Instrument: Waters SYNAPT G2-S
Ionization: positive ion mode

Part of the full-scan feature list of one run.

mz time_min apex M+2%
799.900 10.35 7.3e3 -
798.907 10.35 7.0e3 -
702.252 10.35 6.5e3 -
782.092 10.35 5.4e3 -
670.414 10.35 5.1e3 -
777.989 10.35 4.9e3 -
820.520 10.41 9.5e3 -
697.426 10.41 8.9e3 -
755.467 10.41 6.8e3 -
772.693 10.41 5.9e3 -
706.452 10.41 5.6e3 -
667.417 10.41 5.3e3 -
771.509 10.41 5.1e3 -
804.005 10.41 5.0e3 -
757.469 10.41 4.2e3 -
752.279 10.41 4.0e3 -
806.519 10.50 7.4e3 -
742.479 10.50 7.3e3 -
751.286 10.50 6.1e3 -
685.429 10.50 6.0e3 -
735.654 10.50 6.0e3 -
768.311 10.50 5.6e3 -
794.514 10.50 5.1e3 -
793.102 10.50 4.9e3 -
743.074 10.50 4.9e3 -
723.951 10.50 4.6e3 -
640.401 10.50 4.6e3 -
819.325 10.50 4.4e3 -
687.436 10.56 7.5e3 -
756.487 10.56 7.4e3 -
817.524 10.56 6.8e3 -
747.463 10.56 6.5e3 -
734.271 10.56 6.0e3 -
671.924 10.56 5.4e3 -
797.095 10.56 5.2e3 -
762.474 10.64 9.5e3 -
725.465 10.64 9.2e3 -
785.290 10.64 8.2e3 -
717.451 10.64 7.9e3 -
807.515 10.64 7.9e3 -
668.422 10.64 7.7e3 -
765.498 10.64 7.2e3 -
774.981 10.64 6.0e3 -
747.068 10.64 5.9e3 -
777.310 10.64 5.9e3 -
755.672 10.64 5.8e3 -
695.453 10.64 5.6e3 -
659.411 10.64 5.6e3 -
804.521 10.64 5.4e3 -
729.853 10.64 5.3e3 -
758.869 10.64 5.3e3 -
744.970 10.64 5.3e3 -
802.497 10.64 5.0e3 -
784.101 10.64 4.8e3 -
744.266 10.64 4.7e3 -
784.695 10.64 4.5e3 -
746.076 10.64 4.4e3 -
763.681 10.64 4.3e3 -
773.992 10.64 4.3e3 -
675.423 10.64 4.3e3 -
796.697 10.64 4.2e3 -
689.103 10.64 4.1e3 -
842.542 10.70 7.8e3 -
682.427 10.70 7.7e3 -
747.481 10.70 7.5e3 -
805.501 10.70 5.7e3 -
770.989 10.70 5.5e3 -
833.027 10.70 4.5e3 -
720.453 10.76 7.7e3 -
748.465 10.76 7.3e3 -
768.485 10.76 6.0e3 -
775.303 10.76 5.9e3 -
723.446 10.76 5.1e3 -
816.327 10.76 4.7e3 -
737.271 10.76 4.5e3 -
766.292 10.76 4.2e3 -
712.244 10.76 4.1e3 -
702.450 10.84 7.6e3 -
712.454 10.84 7.0e3 -
728.472 10.84 6.2e3 -
719.862 10.84 6.0e3 -
758.674 10.84 5.0e3 -
737.075 10.84 4.3e3 -
804.510 10.90 7.5e3 -
787.510 10.90 6.9e3 -
798.510 10.90 6.4e3 -
808.501 10.90 5.5e3 -
740.276 10.90 5.4e3 -
736.284 10.90 5.0e3 -
673.427 10.90 4.7e3 -
701.269 10.90 4.6e3 -
787.099 10.90 4.6e3 -
767.488 10.98 1.0e4 -
834.597 10.98 6.7e3 -
779.090 10.98 5.3e3 -
723.649 10.98 5.2e3 -
719.267 10.98 5.0e3 -
787.895 10.98 4.6e3 -
765.469 10.98 4.6e3 -
778.097 10.98 4.5e3 -
722.452 10.98 4.4e3 -
711.849 10.98 4.4e3 -
809.528 10.98 4.2e3 -
698.456 10.98 4.1e3 -
702.101 10.98 4.0e3 -
749.481 11.04 7.2e3 -
724.463 11.04 6.7e3 -
836.528 11.04 5.9e3 -
754.474 11.04 5.9e3 -
773.475 11.04 5.4e3 -
763.494 11.04 5.1e3 -
681.438 11.04 4.5e3 -
735.473 11.04 4.4e3 -
739.875 11.04 4.3e3 -
802.509 11.12 7.0e3 -
789.509 11.12 6.6e3 -
743.477 11.12 6.0e3 -
710.450 11.12 5.7e3 -
732.259 11.12 5.7e3 -
708.947 11.12 5.6e3 -
761.681 11.12 5.6e3 -
793.498 11.12 5.5e3 -
687.426 11.12 5.4e3 -
770.088 11.12 5.2e3 -
704.439 11.12 5.2e3 -
771.487 11.12 4.8e3 -
744.462 11.12 4.7e3 -
703.449 11.12 4.7e3 -
731.071 11.12 4.6e3 -
790.696 11.12 4.4e3 -
736.463 11.12 4.4e3 -
760.491 11.12 4.3e3 -
670.413 11.12 4.3e3 -
679.922 11.12 4.2e3 -
711.605 11.12 4.2e3 -
735.293 11.12 4.2e3 -
706.242 11.12 4.0e3 -
716.445 11.18 6.3e3 -
695.449 11.18 4.9e3 -
692.450 11.18 4.7e3 -
769.097 11.18 4.6e3 -
726.294 11.18 4.3e3 -
741.069 11.18 4.1e3 -
823.515 11.18 4.1e3 -
731.472 11.24 5.0e3 -
781.993 11.24 4.2e3 -
738.466 11.33 7.6e3 -
714.446 11.33 7.6e3 -
745.463 11.33 5.8e3 -
790.494 11.33 5.0e3 -
655.411 11.33 4.1e3 -
776.491 11.39 7.0e3 -
807.507 11.39 4.7e3 -
831.523 11.39 4.5e3 -
660.414 11.39 4.3e3 -
741.472 11.47 7.1e3 -
737.462 11.61 6.7e3 -
784.490 11.61 5.0e3 -
728.471 11.61 4.3e3 -
727.465 11.61 4.2e3 -
685.432 11.67 1.6e4 -
829.520 11.67 6.6e3 -
755.478 11.73 5.1e3 -
848.549 12.09 4.5e3 -
810.597 12.15 5.1e3 -
124.087 13.25 1.2e4 -
103.955 13.31 1.7e4 -
144.982 13.31 1.0e4 -
105.954 13.31 7.4e3 -
146.980 13.31 4.7e3 -
782.562 13.45 1.9e5 -
760.580 13.45 1.6e5 14
808.577 13.45 1.2e5 -
786.595 13.45 1.0e5 17
725.552 13.45 6.0e4 -
806.564 13.45 4.4e4 -
703.569 13.45 4.2e4 -
756.547 13.45 2.8e4 -
784.569 13.45 2.7e4 -
758.565 13.45 1.9e4 -
832.577 13.45 1.7e4 -
780.546 13.45 1.7e4 -
769.481 13.45 1.5e4 -
742.464 13.45 1.2e4 -
764.482 13.45 1.2e4 -
682.431 13.45 1.0e4 -
707.439 13.45 1.0e4 -
765.482 13.45 9.4e3 -
761.972 13.45 7.4e3 -
825.520 13.45 7.2e3 -
699.435 13.45 7.1e3 -
809.497 13.45 7.1e3 -
789.500 13.45 6.8e3 -
113.964 13.60 6.2e4 -
241.883 13.74 9.4e3 -
213.889 13.74 7.4e3 -
184.885 13.74 4.3e3 -
131.930 13.79 1.0e4 -
133.928 13.79 4.7e3 -
137.988 13.93 2.5e4 -
